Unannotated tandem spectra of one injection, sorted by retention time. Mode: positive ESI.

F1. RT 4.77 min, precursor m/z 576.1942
# STRONG, > 50 %
133.0853 434.1046 452.1212 453.1235
# MEDIUM, 15–50 %
89.0600 177.1125 180.1004 329.1868 454.1345 576.1866
# WEAK, ≤ 15 %
107.0472 137.0943 175.0928 297.1640 303.1777 406.1143 436.1084 436.2174

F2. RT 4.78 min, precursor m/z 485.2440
# STRONG, > 50 %
180.1017 331.1601 359.1564
# MEDIUM, 15–50 %
110.0701 156.0748 166.0845 271.1427 299.1309 358.1565 360.1567 482.3288
# WEAK, ≤ 15 %
123.0407 164.0717 181.1076 195.0804 258.1325 307.1891 344.1746

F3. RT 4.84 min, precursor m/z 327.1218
# STRONG, > 50 %
123.0422
# WEAK, ≤ 15 %
80.0477 118.0754 124.0464 124.0744 135.0824 137.0585 138.0925 145.0581 147.0449 178.0789 183.1055 236.1555

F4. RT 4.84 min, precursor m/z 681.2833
# STRONG, > 50 %
180.1009 303.1698
# WEAK, ≤ 15 %
124.0748 133.0844 181.1046 301.1577 304.1693 553.2353

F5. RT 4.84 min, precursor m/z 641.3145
# STRONG, > 50 %
133.0865
# MEDIUM, 15–50 %
87.0463 89.0614 177.1112 180.0994 221.1377 301.1503 303.1670 515.2198 517.2350
# WEAK, ≤ 15 %
148.0760 178.1120 239.1479 308.1083 498.2055 514.1970 516.2385 639.2965

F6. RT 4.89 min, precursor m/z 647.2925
# STRONG, > 50 %
180.1010 522.2095
# MEDIUM, 15–50 %
303.1684 358.1629 523.2133
# WEAK, ≤ 15 %
123.0429 124.0730 133.0858 163.0769 181.1045 301.1519 304.1718 340.1507 359.1604 504.1967 520.1892 524.2250 645.2796

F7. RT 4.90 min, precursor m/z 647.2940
# STRONG, > 50 %
180.1012 522.2102
# MEDIUM, 15–50 %
303.1680 358.1630 523.2141
# WEAK, ≤ 15 %
123.0444 124.0751 133.0856 181.1036 298.1392 301.1535 304.1705 340.1543 359.1661 504.1986 524.2185

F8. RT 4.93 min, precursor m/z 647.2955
# STRONG, > 50 %
180.1014 522.2094
# MEDIUM, 15–50 %
303.1688 358.1637 523.2122
# WEAK, ≤ 15 %
123.0438 124.0759 133.0864 165.0542 181.1048 298.1426 304.1729 340.1537 359.1687 504.1932 524.2165

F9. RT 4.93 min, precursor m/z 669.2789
# STRONG, > 50 %
202.0809 325.1477
# MEDIUM, 15–50 %
133.0844 177.0509 177.1107 180.0962 301.1513 326.1555
# WEAK, ≤ 15 %
89.0588 206.0771 283.1696 327.1585 347.1547 431.1748 445.1558 467.3172 542.1862 543.1696

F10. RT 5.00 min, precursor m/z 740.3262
# STRONG, > 50 %
740.3185
# MEDIUM, 15–50 %
450.1632 452.1707 543.2222
# WEAK, ≤ 15 %
134.0906 166.0865 180.1052 273.1561 277.1086 291.1672 303.1649 327.0938 451.2237 453.1720 544.2297 615.2292 616.2432 722.3051

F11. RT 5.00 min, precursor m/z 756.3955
# STRONG, > 50 %
343.1633 466.2274 756.3958
# MEDIUM, 15–50 %
344.1692 391.1073 467.2325 508.2445 509.2402
# WEAK, ≤ 15 %
151.0788 157.0830 177.1102 180.0979 301.1524 303.1677 453.2266 507.2217 631.3090 632.3158

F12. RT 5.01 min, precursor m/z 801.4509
# STRONG, > 50 %
303.1662 511.2894
# MEDIUM, 15–50 %
148.1080 177.1093 180.1014 291.1686 374.2035 387.2053 499.2838 512.2906
# WEAK, ≤ 15 %
89.0600 133.0874 159.0895 166.0815 181.0993 203.0911 209.1286 301.1370

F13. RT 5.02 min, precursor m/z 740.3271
# STRONG, > 50 %
740.3307
# MEDIUM, 15–50 %
177.1104 180.1003 273.1581 450.1597 452.1753 543.2241
# WEAK, ≤ 15 %
113.0602 124.0799 133.0832 327.0951 435.1623 451.1630 544.2285 615.2518 616.2477 723.3105 738.3105

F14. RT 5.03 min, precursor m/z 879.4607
# STRONG, > 50 %
879.4586
# MEDIUM, 15–50 %
155.0660 303.1689 465.2213 587.2811 588.2813 589.2968 631.3078 754.3694
# WEAK, ≤ 15 %
131.0658 133.0862 355.2668 373.2679 464.2076 471.2377 590.3048 632.3055 755.4065

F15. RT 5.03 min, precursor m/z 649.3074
# STRONG, > 50 %
180.1005
# MEDIUM, 15–50 %
133.0861 303.1651 522.2086
# WEAK, ≤ 15 %
102.0678 166.0812 177.1143 181.0994 221.1365 289.1491 301.1529 343.1609 346.1528 358.1729 359.1644 505.2155 523.2112 547.1300

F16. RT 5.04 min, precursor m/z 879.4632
# STRONG, > 50 %
879.4659
# MEDIUM, 15–50 %
303.1664 355.2591 373.2717 587.2808 589.3049 631.3163
# WEAK, ≤ 15 %
125.0594 141.0569 205.1084 291.1725 356.2696 464.2043 471.2354 577.2891 755.3797 756.3869 877.4316

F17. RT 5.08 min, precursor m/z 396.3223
# STRONG, > 50 %
396.3254
# MEDIUM, 15–50 %
210.1099
# WEAK, ≤ 15 %
124.0730 136.0393 142.0863 155.0720 161.1307 166.0832 192.1005 225.0112 229.1340 272.1450 288.1490 289.1590 327.1514 330.2362 334.1503 377.2788

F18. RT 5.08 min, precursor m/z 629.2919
# STRONG, > 50 %
180.1013
# MEDIUM, 15–50 %
133.0848 177.1102 303.1700
# WEAK, ≤ 15 %
80.0581 89.0603 113.0603 117.0916 124.0775 147.0381 166.0960 181.1033 221.1378 248.1345 304.1726 324.1555 343.1615 506.2104

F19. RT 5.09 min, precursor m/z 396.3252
# STRONG, > 50 %
396.3252
# WEAK, ≤ 15 %
109.0657 110.0628 120.0802 124.0749 126.1250 146.0222 159.0826 164.1418 166.1599 184.1241 192.1049 210.1022 213.1573 229.1359 271.1465 293.1235 322.1586

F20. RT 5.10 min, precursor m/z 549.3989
# STRONG, > 50 %
549.3986
# MEDIUM, 15–50 %
447.2420 527.2036
# WEAK, ≤ 15 %
105.0728 175.1087 177.1141 180.0994 209.1403 219.1517 277.2185 299.1698 339.2644 343.2407 411.2179 412.2284 528.2028 545.1979 547.3049

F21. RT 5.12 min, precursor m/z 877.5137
# STRONG, > 50 %
355.2609 373.2730
# MEDIUM, 15–50 %
353.2457 356.2658 374.2747 389.2724 391.2838
# WEAK, ≤ 15 %
180.0996 303.1692 309.2560 335.2355 337.2513 354.2508 357.2812 371.2562 375.2802 392.2892 407.2776

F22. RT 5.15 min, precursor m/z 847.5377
# STRONG, > 50 %
357.2774
# MEDIUM, 15–50 %
358.2813
# WEAK, ≤ 15 %
339.2667 340.2709 355.2634 359.2837 373.2747 375.2856

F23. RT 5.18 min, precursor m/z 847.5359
# STRONG, > 50 %
357.2782
# MEDIUM, 15–50 %
358.2809
# WEAK, ≤ 15 %
339.2676 340.2726 359.2845 375.2850

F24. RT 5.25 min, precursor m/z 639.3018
# STRONG, > 50 %
180.1010 301.1502
# MEDIUM, 15–50 %
302.1596 303.1672 431.1861
# WEAK, ≤ 15 %
124.0741 133.0831 134.0916 142.0764 166.0860 167.0905 213.1588 257.1547 262.1164 277.0807 304.1655 357.1394 431.2296

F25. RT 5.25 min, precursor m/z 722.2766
# STRONG, > 50 %
180.1025 303.1700
# MEDIUM, 15–50 %
181.1057 304.1706
# WEAK, ≤ 15 %
89.0624 121.0894 133.0871 133.1016 177.1112 201.0986 256.1690 289.1512 299.1480 317.0907 343.1693 448.3353 532.7244 591.3098

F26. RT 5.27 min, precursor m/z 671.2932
# STRONG, > 50 %
180.1004
# MEDIUM, 15–50 %
181.1035 303.1675
# WEAK, ≤ 15 %
124.0771 304.1709

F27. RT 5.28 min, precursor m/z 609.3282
# STRONG, > 50 %
180.1010 301.1515
# MEDIUM, 15–50 %
303.1670
# WEAK, ≤ 15 %
109.1000 123.0821 145.1015 161.1283 181.1029 201.1615 213.1623 215.1822 289.1546 302.1562 304.1706 309.2548 355.2608 453.2376 466.2307

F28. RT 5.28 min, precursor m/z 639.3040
# STRONG, > 50 %
180.1022
# MEDIUM, 15–50 %
301.1526 303.1695
# WEAK, ≤ 15 %
124.0768 181.1045 206.0877 271.1405 272.1132 289.1457 293.1387 299.1400 357.1516 371.1574 431.1864 432.1857 619.3961

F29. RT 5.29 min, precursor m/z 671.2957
# STRONG, > 50 %
180.1009
# MEDIUM, 15–50 %
303.1683
# WEAK, ≤ 15 %
124.0774 177.0563 181.1050 304.1732

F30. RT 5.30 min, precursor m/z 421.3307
# STRONG, > 50 %
295.1447
# MEDIUM, 15–50 %
166.0858 180.0995 296.1499
# WEAK, ≤ 15 %
91.0549 109.1025 130.0644 131.0690 143.0914 161.1335 167.0859 173.1304 213.1618 215.1787 227.0757 250.1578 280.1179 385.3061

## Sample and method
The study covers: Homo sapiens, Bacteria
Mass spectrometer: Orbitrap Fusion
Preparation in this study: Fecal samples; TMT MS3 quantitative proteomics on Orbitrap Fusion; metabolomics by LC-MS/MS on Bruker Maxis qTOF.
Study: UC Severity Multiomics MSV000082094
